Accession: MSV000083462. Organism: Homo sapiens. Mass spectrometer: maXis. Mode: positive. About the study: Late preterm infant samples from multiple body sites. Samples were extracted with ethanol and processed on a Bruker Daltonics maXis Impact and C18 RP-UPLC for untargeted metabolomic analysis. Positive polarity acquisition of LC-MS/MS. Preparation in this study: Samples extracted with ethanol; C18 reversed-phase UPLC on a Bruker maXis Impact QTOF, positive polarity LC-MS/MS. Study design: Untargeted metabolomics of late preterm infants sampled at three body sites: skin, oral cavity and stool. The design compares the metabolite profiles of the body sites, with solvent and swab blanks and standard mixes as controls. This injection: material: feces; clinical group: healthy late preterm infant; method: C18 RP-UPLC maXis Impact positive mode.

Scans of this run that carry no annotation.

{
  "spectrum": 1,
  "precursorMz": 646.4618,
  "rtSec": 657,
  "peak_mz": [87.0430, 117.0921, 175.1354, 186.1257, 232.1143, 233.1765, 313.1997, 331.2129, 337.1055, 351.2263, 380.2518, 389.2554, 390.2574, 409.2723, 409.7730, 438.2893, 438.7912, 447.2921, 448.3003, 467.3160, 467.8148, 496.3343, 505.3357, 506.3392, 525.3553, 563.3805, 621.4202, 622.4194],
  "relInt": [258, 577, 484, 474, 338, 263, 460, 296, 744, 328, 548, 744, 250, 632, 238, 442, 346, 933, 313, 505, 240, 453, 999, 295, 393, 806, 494, 243]
}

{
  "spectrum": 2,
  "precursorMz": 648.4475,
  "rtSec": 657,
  "peak_mz": [99.0812, 117.0918, 174.0719, 175.1330, 203.0932, 232.1165, 337.1061, 338.1092, 351.2281, 371.2460, 380.2459, 380.7457, 389.2523, 409.2707, 429.2871, 438.2908, 438.7942, 447.2937, 448.3047, 467.3109, 496.3322, 496.8350, 505.3390, 525.3488, 563.3769, 621.4199, 622.4238, 648.4461],
  "relInt": [31, 56, 35, 35, 28, 36, 326, 47, 37, 43, 53, 29, 69, 77, 26, 61, 31, 99, 32, 63, 52, 27, 83, 25, 78, 72, 41, 999]
}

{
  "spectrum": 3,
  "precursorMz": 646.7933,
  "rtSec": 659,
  "peak_mz": [99.0811, 117.0913, 157.1038, 175.1337, 186.1244, 203.0945, 232.1150, 313.1991, 331.2067, 337.1057, 351.2299, 371.2404, 380.2468, 389.2539, 409.2686, 438.2903, 438.7899, 447.2963, 448.2975, 467.3144, 467.8079, 496.3332, 505.3356, 506.3496, 525.3546, 563.3792, 621.4218, 622.4278],
  "relInt": [216, 418, 213, 444, 223, 383, 199, 266, 172, 999, 204, 194, 314, 714, 381, 394, 179, 788, 254, 562, 219, 272, 572, 216, 260, 760, 590, 220]
}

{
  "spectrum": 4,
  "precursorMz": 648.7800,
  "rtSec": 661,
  "peak_mz": [99.0814, 117.0907, 174.0716, 175.1331, 186.1261, 244.1672, 261.1384, 313.2023, 331.2107, 337.1059, 338.1089, 351.2276, 371.2427, 380.2485, 389.2542, 409.2705, 409.7742, 438.2889, 438.7886, 447.2923, 467.3138, 467.8118, 496.3315, 505.3392, 563.3771, 564.3755, 621.4191, 648.7809],
  "relInt": [55, 102, 43, 54, 54, 49, 43, 49, 67, 512, 94, 45, 63, 116, 104, 115, 64, 102, 58, 156, 107, 68, 85, 109, 99, 47, 128, 999]
}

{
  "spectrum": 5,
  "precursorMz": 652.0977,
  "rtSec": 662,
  "peak_mz": [99.0816, 115.9651, 117.0918, 174.0714, 191.0195, 203.0950, 232.1143, 247.0471, 249.0614, 261.1331, 337.1062, 338.1069, 339.1103, 389.2493, 447.2950, 481.2378, 505.3385, 539.2716, 563.3735, 597.3223, 621.4154, 648.1102, 648.4465, 648.7823, 649.1159, 649.1996, 649.4507, 649.7842],
  "relInt": [35, 34, 30, 106, 39, 37, 50, 32, 56, 34, 999, 198, 36, 36, 34, 35, 50, 38, 48, 38, 88, 80, 654, 825, 584, 29, 173, 39]
}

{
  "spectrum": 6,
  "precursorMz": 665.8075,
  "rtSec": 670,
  "peak_mz": [99.0820, 117.0924, 157.1217, 175.1340, 186.1254, 233.1751, 313.2002, 331.2103, 351.2218, 371.2428, 380.2457, 389.2513, 409.2690, 438.2924, 438.7933, 447.2959, 448.2943, 467.3094, 467.8167, 496.3243, 496.8380, 503.3242, 505.3391, 525.3544, 563.3775, 583.3934, 621.4208, 622.4240],
  "relInt": [285, 692, 436, 926, 371, 378, 240, 373, 261, 289, 468, 766, 412, 727, 278, 999, 276, 620, 244, 265, 371, 235, 432, 278, 733, 293, 604, 224]
}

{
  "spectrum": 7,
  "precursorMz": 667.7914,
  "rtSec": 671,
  "peak_mz": [99.0794, 115.0745, 117.0911, 157.1237, 175.1335, 232.1118, 233.1755, 244.1674, 331.2102, 371.2407, 380.2470, 389.2539, 400.2703, 409.2686, 429.2784, 438.2838, 447.2928, 467.3158, 467.8180, 496.3289, 496.8292, 505.3390, 506.3398, 525.3400, 525.8517, 563.3791, 621.4216, 667.7926],
  "relInt": [34, 27, 85, 27, 47, 39, 42, 27, 28, 43, 63, 89, 27, 78, 28, 51, 122, 54, 52, 59, 32, 100, 42, 35, 33, 82, 91, 999]
}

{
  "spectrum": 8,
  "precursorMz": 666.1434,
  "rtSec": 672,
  "peak_mz": [87.0444, 108.0888, 117.0908, 157.1227, 175.1326, 203.0921, 215.1452, 233.1770, 313.1960, 331.2106, 351.2257, 371.2367, 380.2456, 389.2509, 409.2744, 429.2851, 438.2896, 438.7922, 447.2954, 467.3096, 496.3299, 505.3354, 525.3509, 563.3768, 564.3782, 603.4073, 621.4209, 622.4276],
  "relInt": [402, 239, 801, 401, 570, 245, 322, 442, 519, 521, 280, 402, 667, 797, 934, 351, 704, 259, 999, 679, 740, 942, 358, 854, 282, 239, 781, 237]
}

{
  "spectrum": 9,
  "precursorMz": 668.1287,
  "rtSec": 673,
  "peak_mz": [117.0922, 157.1053, 157.1209, 175.1325, 186.1244, 209.0315, 313.2033, 322.2057, 331.2126, 351.2254, 371.2408, 380.2505, 380.7496, 389.2526, 409.2696, 409.7696, 438.2959, 438.7939, 447.2920, 467.3104, 496.3328, 496.8339, 505.3370, 554.3739, 563.3818, 564.3826, 621.4209, 668.1281],
  "relInt": [93, 59, 51, 62, 54, 41, 67, 40, 61, 52, 49, 48, 56, 140, 113, 59, 94, 72, 145, 118, 86, 50, 101, 50, 107, 46, 101, 999]
}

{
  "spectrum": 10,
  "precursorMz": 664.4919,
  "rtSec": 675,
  "peak_mz": [117.0905, 157.1031, 157.1228, 175.1330, 186.1264, 233.1782, 313.1983, 331.2082, 351.2246, 380.2483, 380.7497, 389.2530, 409.2698, 438.2906, 438.7911, 447.2948, 448.2957, 467.3147, 467.8106, 496.3357, 505.3377, 506.3434, 525.3525, 554.3777, 563.3786, 564.3814, 621.4226, 622.4256],
  "relInt": [582, 271, 248, 711, 434, 328, 291, 268, 233, 388, 425, 999, 554, 987, 443, 955, 343, 557, 330, 458, 952, 299, 451, 232, 628, 260, 992, 418]
}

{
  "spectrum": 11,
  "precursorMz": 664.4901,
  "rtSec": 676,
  "peak_mz": [99.0808, 115.0753, 117.0906, 157.1245, 175.1320, 186.1251, 233.1746, 313.1976, 331.2117, 351.2265, 371.2402, 380.2507, 389.2517, 409.2675, 438.2898, 438.7878, 447.2935, 467.3114, 496.3331, 496.8379, 505.3375, 506.3481, 525.3538, 525.8555, 563.3790, 564.3859, 621.4210, 622.4314],
  "relInt": [211, 268, 619, 250, 511, 278, 268, 351, 303, 403, 222, 466, 711, 766, 672, 320, 907, 715, 529, 320, 999, 258, 285, 253, 661, 307, 844, 249]
}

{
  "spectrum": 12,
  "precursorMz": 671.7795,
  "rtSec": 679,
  "peak_mz": [99.0822, 174.0724, 191.0251, 203.0979, 204.0921, 232.1146, 247.0483, 249.0673, 251.0558, 261.1353, 290.1565, 307.0995, 367.1429, 423.1891, 447.2941, 481.2303, 539.2651, 563.3771, 621.4237, 622.4245, 655.3647, 667.4567, 667.7933, 667.9977, 668.1287, 668.4608, 668.7981, 669.1289],
  "relInt": [60, 53, 45, 65, 69, 129, 49, 64, 43, 79, 43, 95, 58, 73, 57, 69, 78, 85, 117, 49, 54, 71, 153, 41, 999, 752, 492, 79]
}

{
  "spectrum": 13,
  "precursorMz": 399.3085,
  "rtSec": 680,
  "peak_mz": [115.9648, 133.9751, 147.1169, 248.0738, 264.1038, 344.6641, 345.1660, 352.6776, 353.1815, 353.6791, 399.3096],
  "relInt": [88, 45, 24, 52, 56, 49, 27, 205, 38, 34, 999]
}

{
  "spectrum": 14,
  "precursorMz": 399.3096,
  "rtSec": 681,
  "peak_mz": [115.9652, 116.9716, 133.9743, 147.1162, 191.1461, 247.9349, 324.6523, 344.6659, 352.6786, 353.1854, 353.6807, 399.3091],
  "relInt": [59, 48, 48, 33, 40, 34, 31, 33, 94, 71, 34, 999]
}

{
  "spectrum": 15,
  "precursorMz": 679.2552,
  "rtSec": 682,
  "peak_mz": [243.0951, 337.1065, 338.1062, 365.0632, 365.1382, 366.1380, 367.1447, 380.2500, 438.2894, 495.2709, 551.3307, 676.7842, 677.1272, 677.4650],
  "relInt": [26, 554, 97, 22, 999, 200, 23, 23, 21, 37, 28, 31, 33, 37]
}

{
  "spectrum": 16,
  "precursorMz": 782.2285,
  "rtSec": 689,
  "peak_mz": [99.0811, 117.0930, 157.1226, 175.1349, 232.1151, 261.1349, 267.1798, 331.2162, 380.2534, 380.7553, 389.2625, 409.2749, 438.2912, 447.2992, 448.3019, 467.3097, 467.8185, 496.3377, 505.3389, 524.3421, 525.3551, 554.3752, 563.3817, 583.4035, 612.4221, 621.4170, 679.4706, 737.5074],
  "relInt": [666, 455, 513, 999, 328, 333, 307, 344, 412, 362, 349, 660, 814, 597, 328, 460, 520, 354, 500, 293, 848, 571, 542, 309, 455, 507, 507, 595]
}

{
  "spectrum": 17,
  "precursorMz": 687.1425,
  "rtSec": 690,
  "peak_mz": [117.0912, 175.1340, 186.1251, 313.1995, 331.2108, 351.2221, 371.2410, 380.2511, 380.7504, 389.2511, 409.2686, 438.2931, 438.7948, 447.2953, 467.3075, 467.8101, 496.3318, 505.3345, 525.3511, 525.8542, 554.8806, 563.3741, 564.3812, 621.4211, 622.4264, 679.4593, 680.4646, 687.1413],
  "relInt": [66, 40, 25, 42, 43, 39, 28, 57, 39, 76, 55, 108, 43, 65, 105, 34, 75, 78, 40, 32, 26, 61, 31, 69, 49, 75, 28, 999]
}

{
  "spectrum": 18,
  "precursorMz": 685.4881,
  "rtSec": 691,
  "peak_mz": [117.0913, 175.1338, 203.1120, 232.1320, 252.1492, 261.1541, 281.1715, 307.1450, 347.1714, 348.2205, 351.2238, 377.2364, 380.2494, 389.2512, 405.2160, 409.2697, 438.2905, 447.2957, 463.2599, 467.3109, 493.3280, 496.3320, 505.3364, 525.3545, 563.3762, 621.4205, 622.4266, 679.4582],
  "relInt": [288, 259, 999, 423, 399, 404, 327, 348, 380, 379, 246, 289, 330, 461, 356, 381, 384, 457, 349, 298, 279, 332, 375, 249, 464, 336, 244, 496]
}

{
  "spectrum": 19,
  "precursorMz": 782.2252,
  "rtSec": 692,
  "peak_mz": [87.0445, 99.0815, 115.0770, 117.0898, 157.1216, 175.1363, 186.1234, 203.0930, 380.2436, 389.2528, 409.2663, 438.2869, 447.2966, 467.3069, 467.8120, 496.3295, 505.3352, 525.3508, 525.8582, 554.3802, 554.8755, 563.3798, 583.4043, 612.4171, 621.4183, 679.4647, 737.5125, 738.5000],
  "relInt": [344, 329, 452, 999, 354, 569, 600, 458, 436, 799, 436, 830, 683, 802, 354, 643, 387, 609, 335, 357, 403, 440, 378, 446, 369, 510, 738, 363]
}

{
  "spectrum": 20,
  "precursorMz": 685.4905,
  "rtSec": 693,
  "peak_mz": [99.0810, 117.0903, 157.1029, 157.1245, 175.1341, 186.1224, 233.1753, 313.1992, 351.2312, 380.2458, 389.2527, 409.2668, 409.7697, 438.2903, 438.7926, 447.2942, 467.3133, 467.8125, 496.3290, 505.3345, 525.3582, 525.8530, 554.3807, 563.3798, 621.4205, 622.4297, 679.4628, 680.4648],
  "relInt": [350, 523, 313, 313, 677, 379, 551, 397, 349, 741, 647, 628, 340, 752, 526, 897, 734, 430, 602, 861, 350, 301, 323, 936, 999, 377, 998, 316]
}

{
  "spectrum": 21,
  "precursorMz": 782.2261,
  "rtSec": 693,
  "peak_mz": [99.0787, 115.0767, 117.0906, 157.1223, 175.1351, 186.1256, 380.2542, 389.2586, 409.2681, 409.7737, 438.2888, 447.2938, 467.3085, 467.8165, 496.3297, 496.8342, 505.3362, 525.3493, 525.8566, 554.3742, 563.3804, 583.4044, 621.4255, 622.4318, 641.4415, 679.4656, 737.5062, 738.5032],
  "relInt": [371, 549, 732, 369, 450, 405, 304, 405, 563, 340, 999, 794, 726, 425, 546, 402, 630, 520, 326, 402, 641, 515, 535, 321, 371, 706, 788, 338]
}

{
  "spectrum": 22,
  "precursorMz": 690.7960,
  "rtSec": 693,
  "peak_mz": [174.0720, 175.0714, 203.0924, 249.0643, 307.0978, 423.1912, 447.2898, 481.2331, 505.3401, 597.3207, 621.4251, 679.4692, 686.8032, 687.1404, 687.3486, 687.4759, 687.6743, 687.7422, 687.8094, 688.1429, 688.4803, 688.8033],
  "relInt": [38, 28, 47, 26, 23, 28, 43, 33, 29, 30, 31, 26, 85, 997, 27, 999, 27, 43, 731, 230, 71, 35]
}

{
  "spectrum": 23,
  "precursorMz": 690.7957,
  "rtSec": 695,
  "peak_mz": [174.0708, 183.0785, 203.0899, 204.0896, 249.0616, 262.1373, 307.1076, 309.1002, 365.1447, 505.3389, 563.3849, 621.4269, 679.4578, 686.8000, 687.1392, 687.3646, 687.4761, 687.7094, 687.8087, 688.0777, 688.1447, 688.4793, 688.7982],
  "relInt": [22, 35, 31, 31, 32, 27, 21, 25, 34, 28, 24, 45, 40, 78, 899, 26, 999, 27, 597, 23, 145, 123, 30]
}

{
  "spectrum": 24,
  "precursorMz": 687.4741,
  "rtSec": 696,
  "peak_mz": [99.0808, 117.0900, 157.1030, 157.1236, 175.1320, 186.1240, 313.2009, 331.2142, 342.2203, 351.2254, 371.2428, 380.2477, 380.7506, 389.2531, 409.2706, 409.7682, 438.2916, 447.2933, 467.3104, 496.3293, 505.3369, 525.3538, 525.8489, 563.3752, 621.4230, 679.4600, 680.4706, 687.4764],
  "relInt": [64, 54, 40, 46, 41, 50, 48, 49, 38, 48, 35, 71, 43, 100, 83, 55, 84, 161, 117, 56, 78, 61, 36, 83, 104, 110, 60, 999]
}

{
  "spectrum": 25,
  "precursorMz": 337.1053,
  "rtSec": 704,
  "peak_mz": [133.9748, 335.1849, 337.1051],
  "relInt": [33, 127, 999]
}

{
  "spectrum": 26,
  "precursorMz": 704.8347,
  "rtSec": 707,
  "peak_mz": [115.9620, 117.0900, 215.1460, 313.1975, 365.1373, 366.1390, 380.2469, 380.7472, 389.2604, 390.2502, 409.2676, 409.7816, 438.2903, 447.2909, 448.2957, 467.3114, 496.3284, 505.3306, 506.3335, 525.3483, 525.8521, 563.3765, 583.3956, 621.4244, 679.4602],
  "relInt": [45, 69, 53, 50, 999, 274, 123, 43, 85, 51, 86, 68, 168, 96, 42, 57, 99, 61, 42, 96, 50, 106, 61, 79, 76]
}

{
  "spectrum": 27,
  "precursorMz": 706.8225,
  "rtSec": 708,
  "peak_mz": [99.0797, 157.1053, 175.1361, 233.1778, 247.8324, 313.1993, 331.2111, 351.2316, 365.1382, 366.1412, 380.2455, 380.7497, 389.2434, 409.2636, 409.7700, 438.2913, 438.7931, 447.2929, 467.3089, 467.8139, 496.3331, 505.3346, 563.3853, 564.3853, 621.4193, 679.4589, 680.4673, 706.8245],
  "relInt": [33, 40, 43, 30, 35, 56, 41, 33, 999, 224, 38, 44, 49, 32, 46, 96, 31, 66, 61, 65, 58, 63, 52, 36, 61, 70, 30, 661]
}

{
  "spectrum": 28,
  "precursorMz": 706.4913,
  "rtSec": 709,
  "peak_mz": [117.0945, 233.1758, 244.1668, 247.8294, 365.1371, 366.1421, 367.1469, 380.2432, 380.7544, 389.2509, 390.2598, 409.2672, 409.7689, 438.2890, 447.2986, 448.2955, 467.3141, 467.8139, 496.3307, 496.8356, 505.3390, 525.3499, 554.3711, 563.3732, 583.3951, 621.4141, 679.4619, 706.4878],
  "relInt": [36, 34, 27, 30, 643, 104, 33, 59, 33, 51, 31, 56, 28, 88, 95, 34, 56, 52, 36, 40, 61, 33, 38, 52, 43, 29, 55, 999]
}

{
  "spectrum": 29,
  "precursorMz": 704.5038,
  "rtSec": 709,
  "peak_mz": [117.0904, 157.1251, 175.1321, 233.1740, 244.1641, 273.1847, 365.0776, 365.1362, 366.1384, 380.2530, 389.2560, 409.2650, 409.7696, 438.2863, 438.7912, 447.2959, 467.3139, 467.8153, 496.3324, 496.8320, 506.3358, 525.3533, 525.8509, 554.3795, 563.3755, 621.4160, 622.4315, 679.4624],
  "relInt": [115, 66, 80, 54, 62, 61, 59, 999, 105, 112, 90, 88, 112, 92, 123, 168, 124, 54, 125, 81, 58, 127, 61, 58, 165, 83, 52, 102]
}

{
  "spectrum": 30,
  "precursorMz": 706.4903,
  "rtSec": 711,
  "peak_mz": [117.0913, 175.1354, 313.2029, 331.2105, 342.2220, 351.2235, 365.1364, 366.1413, 367.1399, 380.2451, 380.7487, 389.2485, 409.2723, 438.2860, 438.7867, 447.2910, 467.3151, 496.3345, 496.8352, 505.3308, 525.3563, 554.3780, 563.3870, 583.3950, 621.4139, 679.4598, 680.4558, 706.4901],
  "relInt": [55, 41, 39, 30, 35, 25, 530, 75, 24, 45, 24, 64, 37, 89, 49, 68, 77, 45, 24, 72, 37, 34, 39, 29, 55, 69, 25, 999]
}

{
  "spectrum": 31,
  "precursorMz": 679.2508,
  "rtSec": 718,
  "peak_mz": [337.0570, 337.1053, 338.1080, 365.1364, 366.1390, 367.1410],
  "relInt": [32, 445, 99, 999, 192, 50]
}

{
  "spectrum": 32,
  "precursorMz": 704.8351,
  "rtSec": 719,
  "peak_mz": [117.0917, 157.1059, 175.1342, 186.1256, 233.1735, 313.2027, 342.2184, 351.2272, 365.1368, 366.1383, 371.2451, 380.2446, 380.7523, 389.2530, 409.2693, 438.2878, 438.7912, 447.2951, 467.3113, 467.8088, 496.3317, 505.3352, 525.3495, 525.8536, 563.3818, 564.3826, 621.4185, 679.4614],
  "relInt": [143, 68, 67, 58, 43, 52, 47, 99, 999, 168, 48, 108, 68, 87, 147, 117, 90, 148, 119, 71, 155, 112, 104, 62, 107, 64, 113, 160]
}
